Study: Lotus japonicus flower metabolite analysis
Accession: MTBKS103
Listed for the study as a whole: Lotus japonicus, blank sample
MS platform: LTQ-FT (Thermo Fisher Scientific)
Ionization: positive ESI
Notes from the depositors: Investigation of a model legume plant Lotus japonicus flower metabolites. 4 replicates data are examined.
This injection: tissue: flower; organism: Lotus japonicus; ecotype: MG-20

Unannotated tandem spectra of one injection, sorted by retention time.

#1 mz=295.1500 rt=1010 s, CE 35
m/z 180.070 -> 8; 249.001 -> 100; 250.018 -> 13; 278.144 -> 15

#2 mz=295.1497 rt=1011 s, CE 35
m/z 180.092 -> 8; 249.096 -> 100; 250.091 -> 15; 278.075 -> 17

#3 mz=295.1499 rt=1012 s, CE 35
m/z 180.213 -> 11; 249.062 -> 100; 250.075 -> 14; 278.138 -> 22

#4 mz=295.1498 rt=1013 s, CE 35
m/z 180.139 -> 10; 249.094 -> 100; 250.092 -> 17; 278.151 -> 20

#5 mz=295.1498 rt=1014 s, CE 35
m/z 180.162 -> 7; 249.076 -> 100; 250.028 -> 13; 278.250 -> 16

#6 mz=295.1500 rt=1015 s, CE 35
m/z 180.146 -> 7; 249.064 -> 100; 250.076 -> 15; 278.085 -> 15

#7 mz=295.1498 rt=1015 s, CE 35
m/z 180.118 -> 6; 249.072 -> 100; 250.076 -> 13; 278.186 -> 11

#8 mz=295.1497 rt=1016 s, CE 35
m/z 180.064 -> 4; 249.079 -> 100; 250.102 -> 11; 278.182 -> 9

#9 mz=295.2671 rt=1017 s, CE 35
m/z 180.016 -> 3; 249.075 -> 100; 250.069 -> 12; 278.207 -> 6

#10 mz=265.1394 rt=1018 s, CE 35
m/z 145.024 -> 18; 163.010 -> 42; 180.128 -> 91; 219.033 -> 4; 221.023 -> 6; 247.215 -> 11; 248.051 -> 100; 249.186 -> 4

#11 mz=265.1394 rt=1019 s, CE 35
m/z 144.954 -> 18; 163.076 -> 39; 180.046 -> 81; 220.881 -> 6; 248.008 -> 100; 249.155 -> 4

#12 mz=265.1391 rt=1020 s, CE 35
m/z 145.057 -> 14; 163.084 -> 32; 180.047 -> 91; 218.852 -> 3; 221.009 -> 5; 247.975 -> 100; 249.034 -> 6

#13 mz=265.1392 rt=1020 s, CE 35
m/z 144.975 -> 19; 162.963 -> 47; 180.104 -> 100; 219.078 -> 4; 220.885 -> 6; 247.279 -> 14; 248.240 -> 98; 249.253 -> 5

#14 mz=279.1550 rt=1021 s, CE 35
m/z 162.953 -> 4; 180.168 -> 6; 262.087 -> 100; 263.124 -> 9

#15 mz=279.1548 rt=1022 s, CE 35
m/z 162.938 -> 4; 180.086 -> 7; 261.217 -> 8; 262.121 -> 100; 263.214 -> 10

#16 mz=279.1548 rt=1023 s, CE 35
m/z 162.935 -> 4; 180.161 -> 6; 262.088 -> 100; 263.084 -> 10

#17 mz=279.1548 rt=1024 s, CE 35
m/z 163.038 -> 4; 180.087 -> 6; 262.096 -> 100; 263.151 -> 9

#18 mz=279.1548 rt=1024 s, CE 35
m/z 162.901 -> 5; 180.087 -> 7; 262.122 -> 100; 263.077 -> 12

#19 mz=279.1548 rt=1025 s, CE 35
m/z 162.915 -> 4; 180.182 -> 6; 262.046 -> 100; 263.204 -> 8

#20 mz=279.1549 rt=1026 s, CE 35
m/z 162.946 -> 4; 180.118 -> 6; 262.107 -> 100; 263.190 -> 10

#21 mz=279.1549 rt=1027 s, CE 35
m/z 163.117 -> 3; 180.062 -> 7; 262.081 -> 100; 263.184 -> 9

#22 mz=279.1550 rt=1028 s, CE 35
m/z 163.025 -> 4; 180.078 -> 6; 262.125 -> 100; 263.109 -> 9

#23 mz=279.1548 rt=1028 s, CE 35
m/z 162.908 -> 4; 180.139 -> 6; 262.071 -> 100; 263.091 -> 10

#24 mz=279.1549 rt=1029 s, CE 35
m/z 162.943 -> 4; 180.052 -> 6; 262.090 -> 100; 263.122 -> 9

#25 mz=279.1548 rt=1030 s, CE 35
m/z 162.959 -> 4; 180.092 -> 6; 262.145 -> 100; 263.218 -> 9

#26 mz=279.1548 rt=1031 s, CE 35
m/z 162.929 -> 5; 180.094 -> 7; 262.113 -> 100; 263.055 -> 9

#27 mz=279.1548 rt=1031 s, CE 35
m/z 162.921 -> 4; 180.024 -> 5; 262.137 -> 100; 263.235 -> 9

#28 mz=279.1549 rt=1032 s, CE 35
m/z 162.900 -> 4; 180.161 -> 6; 262.080 -> 100; 263.162 -> 10

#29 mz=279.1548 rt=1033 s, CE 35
m/z 162.900 -> 4; 180.095 -> 6; 262.098 -> 100; 263.077 -> 10

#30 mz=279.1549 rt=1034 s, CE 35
m/z 162.926 -> 4; 180.058 -> 6; 262.094 -> 100; 263.082 -> 9

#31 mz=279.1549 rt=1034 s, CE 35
m/z 162.937 -> 4; 180.143 -> 6; 262.088 -> 100; 263.083 -> 10

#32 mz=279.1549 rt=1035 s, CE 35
m/z 162.924 -> 4; 180.065 -> 6; 262.087 -> 100; 263.204 -> 8

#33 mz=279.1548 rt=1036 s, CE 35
m/z 163.126 -> 4; 180.049 -> 6; 262.079 -> 100; 263.192 -> 9

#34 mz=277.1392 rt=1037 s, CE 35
m/z 140.074 -> 3; 145.077 -> 5; 162.931 -> 17; 180.180 -> 17; 260.062 -> 100; 261.198 -> 11

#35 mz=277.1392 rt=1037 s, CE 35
m/z 140.052 -> 4; 145.114 -> 5; 162.963 -> 18; 180.042 -> 16; 260.054 -> 100; 261.033 -> 8

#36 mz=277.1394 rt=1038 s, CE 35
m/z 140.133 -> 3; 145.021 -> 5; 162.898 -> 18; 180.151 -> 16; 260.031 -> 100; 261.182 -> 8

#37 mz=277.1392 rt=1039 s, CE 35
m/z 140.060 -> 4; 145.017 -> 5; 162.920 -> 17; 180.098 -> 16; 260.066 -> 100; 261.167 -> 8

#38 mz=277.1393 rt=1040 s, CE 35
m/z 140.142 -> 3; 145.113 -> 6; 163.017 -> 18; 180.064 -> 19; 260.058 -> 100; 261.138 -> 10

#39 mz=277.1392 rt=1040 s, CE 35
m/z 140.163 -> 3; 145.051 -> 5; 162.983 -> 17; 180.042 -> 17; 260.061 -> 100; 261.166 -> 10

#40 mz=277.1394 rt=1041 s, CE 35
m/z 140.180 -> 3; 145.071 -> 7; 163.018 -> 17; 180.026 -> 18; 260.058 -> 100; 261.192 -> 9
